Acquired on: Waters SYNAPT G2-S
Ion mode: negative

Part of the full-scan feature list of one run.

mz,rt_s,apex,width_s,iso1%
336.859,814,3.6e3,9,15
320.886,814,3.0e3,12,8
102.948,814,1.9e3,14,-
340.836,814,1.6e3,11,15
411.978,814,1.1e3,24,-
298.825,814,8.7e2,12,-
262.859,814,8.4e2,10,-
326.830,814,6.5e2,8,-
303.862,814,6.4e2,9,-
188.933,814,6.3e2,7,-
408.790,814,5.6e2,7,-
334.864,814,5.3e2,8,-
189.931,814,4.7e2,8,-
182.896,814,4.0e2,9,-
484.790,814,3.7e2,8,-
296.846,814,3.5e2,9,-
612.747,814,3.5e2,9,-
258.916,814,3.3e2,10,-
218.868,814,3.0e2,8,-
342.816,815,1.9e3,11,-
194.905,815,1.7e3,16,-
554.720,815,7.6e2,6,-
466.817,815,7.2e2,10,-
308.863,815,5.4e2,8,-
482.791,815,4.7e2,9,-
335.862,815,4.2e2,9,-
408.823,815,3.7e2,13,-
560.676,815,3.7e2,6,-
478.793,815,3.4e2,8,-
344.817,815,3.2e2,10,-
150.915,816,1.1e3,14,-
476.776,816,4.9e2,9,-
148.899,816,3.7e2,11,-
292.870,816,3.7e2,7,-
346.793,816,3.3e2,21,-
217.860,816,3.3e2,11,-
152.895,817,3.6e3,20,-
307.856,817,8.6e2,14,-
240.910,817,7.4e2,19,-
263.866,817,7.1e2,9,-
166.910,817,6.2e2,13,-
453.788,817,3.4e2,9,-
348.772,817,3.2e2,26,-
344.810,817,3.1e2,3,-
196.885,818,2.5e3,24,9
206.973,818,4.1e2,8,-
282.854,818,3.9e2,19,-
150.900,818,3.6e2,16,-
343.915,818,3.0e2,32,-
264.873,821,5.7e2,25,-
264.871,822,6.2e2,18,-
112.985,822,2.9e2,17,-
168.890,823,1.6e3,38,-
101.940,823,5.3e2,24,-
246.865,823,3.0e2,18,-
416.761,823,2.9e2,12,-
326.843,824,7.4e2,23,-
207.931,824,4.5e2,17,-
352.854,824,3.5e2,14,-
272.827,825,5.8e2,8,-
180.973,825,4.0e2,19,-
235.926,826,7.0e2,18,-
239.903,826,6.8e2,37,-
154.895,826,5.0e2,8,-
195.913,826,3.7e2,19,-
145.931,828,1.6e3,30,-
213.888,828,3.1e2,28,-
332.800,830,5.3e2,17,-
371.841,830,3.2e2,30,-
197.892,831,8.9e2,52,-
153.903,831,4.3e2,21,-
170.890,831,3.6e2,20,-
338.816,833,3.3e2,18,-
358.811,833,3.0e2,5,-
248.847,834,1.2e3,40,-
246.859,834,4.0e2,12,-
309.870,834,3.2e2,32,-
270.829,835,1.7e3,45,-
272.829,836,5.0e2,16,-
377.795,837,3.0e2,19,-
250.846,837,2.9e2,38,-
315.827,839,1.0e3,41,-
358.840,841,4.1e2,3,-
151.887,842,4.8e2,42,-
346.814,845,4.9e2,21,-
249.836,846,4.6e2,9,-
247.839,849,3.0e3,53,-
152.917,849,6.7e2,68,-
374.808,849,4.3e2,25,-
365.810,851,6.0e2,37,-
368.796,851,5.2e2,17,-
218.904,851,3.5e2,11,-
247.856,851,2.9e2,15,-
389.771,852,8.3e2,27,-
271.837,852,3.6e2,11,-
245.844,853,3.6e2,15,-
330.842,854,1.2e3,44,-
345.807,854,4.0e2,33,-
456.811,855,3.9e2,16,-
367.789,857,7.4e2,26,-
133.930,857,3.8e2,43,-
194.927,862,3.8e2,17,-
218.906,864,3.6e2,13,-
352.825,874,6.4e2,47,-
368.795,875,3.3e2,17,-
136.922,883,3.3e2,9,-
